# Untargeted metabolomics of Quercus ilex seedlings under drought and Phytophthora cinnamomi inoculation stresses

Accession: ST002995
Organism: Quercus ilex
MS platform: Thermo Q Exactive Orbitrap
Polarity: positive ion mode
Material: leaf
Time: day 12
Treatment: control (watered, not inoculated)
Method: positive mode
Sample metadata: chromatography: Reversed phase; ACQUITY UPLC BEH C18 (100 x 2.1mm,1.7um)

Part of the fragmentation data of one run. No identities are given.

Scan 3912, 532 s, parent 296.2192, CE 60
57.0474; 1
144.0717; 2
146.0320; 2
264.1930; 3
296.2196; 100

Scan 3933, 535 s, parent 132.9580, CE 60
56.9423; 7
59.9303; 6
68.9820; 44
70.9976; 2
72.9370; 2
73.0134; 2
86.9926; 100
90.9476; 2
91.0239; 6
101.0083; 6
104.9633; 3
105.0032; 85
118.9671; 4
119.0188; 34
123.0138; 10

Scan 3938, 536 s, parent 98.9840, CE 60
62.9629; 1
80.9735; 2
98.9841; 100

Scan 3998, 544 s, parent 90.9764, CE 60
58.9610; 40
59.0494; 100
59.9979; 44
65.0387; 65

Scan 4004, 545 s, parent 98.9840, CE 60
62.9630; 1
80.9735; 2
98.9841; 100

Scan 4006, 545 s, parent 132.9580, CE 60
56.9423; 7
59.9303; 6
68.9821; 46
72.9370; 2
73.0134; 3
86.9926; 100
91.0239; 6
101.0083; 8
104.9633; 2
105.0032; 86
118.9672; 5
119.0188; 34
123.0137; 9

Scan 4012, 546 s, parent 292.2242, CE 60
56.9648; 8
58.8880; 4
67.0542; 6
79.0543; 5
91.0538; 7
92.0578; 6
92.9110; 5
129.0009; 6
146.8656; 6
188.7813; 5
222.2807; 6
292.2248; 100

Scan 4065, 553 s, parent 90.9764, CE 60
59.0493; 100
62.9819; 45

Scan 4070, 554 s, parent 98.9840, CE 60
62.9629; 1
80.9735; 2
98.9841; 100

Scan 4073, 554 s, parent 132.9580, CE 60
56.9423; 6
59.9302; 6
68.9821; 45
70.9977; 3
73.0133; 2
86.9926; 100
91.0239; 6
101.0082; 8
104.9633; 2
105.0032; 82
118.9673; 4
119.0189; 29
123.0138; 10

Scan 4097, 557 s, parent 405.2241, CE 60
104.0512; 3
209.0027; 3
236.0160; 3
405.2243; 100

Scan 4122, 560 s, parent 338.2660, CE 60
51.0232; 2
60.0807; 4
84.9594; 3
226.1233; 3
297.0986; 3
338.2662; 100

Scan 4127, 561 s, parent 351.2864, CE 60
67.0545; 2
77.0415; 2
79.0543; 7
81.0701; 3
84.9599; 2
91.0544; 7
93.0697; 4
99.0110; 2
105.0444; 3
105.0729; 4
119.0856; 3
133.1027; 2
147.1181; 2
171.1195; 3
184.9695; 2
185.0332; 2
280.3059; 3
318.9535; 2
351.2867; 100

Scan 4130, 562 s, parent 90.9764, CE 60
59.0494; 86
62.9819; 100
66.0219; 40

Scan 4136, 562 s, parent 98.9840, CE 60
62.9629; 1
80.9735; 2
98.9841; 100

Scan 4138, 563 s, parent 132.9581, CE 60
56.9423; 7
59.9302; 6
68.9821; 48
70.9977; 3
73.0134; 3
86.9926; 100
91.0239; 6
101.0083; 9
104.9633; 2
105.0032; 81
118.9674; 4
119.0189; 34
123.0137; 10

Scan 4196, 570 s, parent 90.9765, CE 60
58.9605; 4
59.0493; 14
62.9817; 4
65.0385; 100

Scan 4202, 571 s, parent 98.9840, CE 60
62.9630; 1
80.9735; 2
98.9842; 100

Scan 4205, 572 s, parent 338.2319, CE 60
60.0808; 100

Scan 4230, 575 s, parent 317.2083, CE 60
56.0580; 22
58.9692; 20
60.9233; 23
63.0286; 25
95.1057; 28
178.2054; 27
222.9033; 27
317.2083; 100

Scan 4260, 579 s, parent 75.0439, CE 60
75.0440; 100
75.0997; 26

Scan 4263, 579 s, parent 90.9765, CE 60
59.0493; 56
62.9818; 28
65.0386; 100

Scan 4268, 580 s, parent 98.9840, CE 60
62.9630; 1
80.9735; 2
98.9842; 100

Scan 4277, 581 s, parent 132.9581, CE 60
56.9423; 5
59.9303; 5
68.9821; 36
72.9371; 2
86.9927; 95
91.0239; 6
101.0083; 7
105.0032; 100
109.0345; 2
118.9674; 3
119.0189; 35
123.0137; 15

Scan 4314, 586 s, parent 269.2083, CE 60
60.9711; 2
67.0545; 3
69.0700; 2
81.0698; 3
84.9598; 2
158.1186; 2
194.0088; 3
195.0130; 5
201.1107; 2
269.2086; 100

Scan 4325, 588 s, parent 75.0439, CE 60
75.0440; 100
75.0997; 25

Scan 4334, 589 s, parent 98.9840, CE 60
62.9630; 1
80.9735; 2
98.9841; 100

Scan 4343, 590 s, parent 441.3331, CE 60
67.0542; 6
79.0544; 5
95.0856; 7
98.0313; 5
105.0700; 7
159.0488; 6
219.0219; 6
254.0557; 7
281.8385; 6
441.3345; 100

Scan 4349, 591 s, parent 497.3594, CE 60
90.0117; 1
90.9772; 1
187.1365; 1
467.8976; 1
497.3602; 100

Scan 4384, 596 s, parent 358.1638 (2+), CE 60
56.9649; 100
57.0335; 10
61.0284; 16
67.0541; 41
69.0335; 19
69.0697; 11
73.0283; 24
79.0541; 28
81.0698; 25
85.0284; 14
91.0542; 16
93.0699; 18
95.0854; 19
97.0283; 32
98.9752; 91
110.9753; 21
112.9908; 29
116.9858; 25
119.0178; 11
128.9857; 17
131.0015; 74
143.0015; 11
147.0307; 41
149.0121; 77
156.0360; 57
158.9964; 24
167.0226; 13
177.0068; 13
191.0224; 12
196.1117; 10
228.0570; 48
277.1377; 65
277.6396; 16
293.0541; 21
317.1788; 17
358.1640; 37

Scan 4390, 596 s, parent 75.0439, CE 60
75.0440; 100
75.0997; 20

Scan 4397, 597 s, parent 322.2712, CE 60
65.3973; 3
71.5152; 3
122.6291; 3
184.6585; 4
274.3882; 4
322.2716; 100

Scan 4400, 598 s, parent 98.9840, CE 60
62.9631; 1
80.9735; 2
98.9841; 100

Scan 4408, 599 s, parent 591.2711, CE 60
57.5349; 6
67.2504; 6
67.6154; 6
81.4012; 6
82.9887; 5
95.4447; 6
138.5220; 6
147.4281; 6
156.3196; 7
314.6432; 8
416.6005; 8
550.0087; 8
591.2721; 100

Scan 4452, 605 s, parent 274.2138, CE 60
84.9598; 72
105.0696; 58
182.0966; 68
274.2148; 100

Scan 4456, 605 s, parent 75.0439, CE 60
75.0440; 100
75.0687; 1
75.0997; 18

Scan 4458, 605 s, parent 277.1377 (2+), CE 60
56.9649; 89
67.0542; 37
69.0698; 10
75.0097; 6
79.0541; 29
81.0698; 25
84.0149; 11
91.0541; 17
93.0698; 24
95.0854; 18
97.0284; 26
98.9753; 41
100.9908; 8
107.0853; 8
109.0224; 6
109.1013; 6
110.9754; 6
112.9908; 17
116.9859; 10
119.0175; 7
121.1011; 7
131.0015; 65
147.0307; 56
149.0121; 84
156.0360; 100
156.5384; 7
158.9966; 10
163.0438; 11
167.0226; 14
177.0068; 6
191.0228; 9
196.1114; 6
203.0222; 8
277.1378; 19
293.0543; 16
317.1783; 7

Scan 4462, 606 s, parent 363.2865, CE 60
56.9650; 1
84.9596; 1
90.9764; 3
139.9780; 1
150.9457; 1
160.8975; 1
266.8920; 1
300.3443; 1
363.2867; 100

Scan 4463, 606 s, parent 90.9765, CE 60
59.0492; 100
62.9819; 42
65.0387; 33

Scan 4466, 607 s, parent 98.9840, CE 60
62.9630; 1
80.9735; 2
98.9841; 100
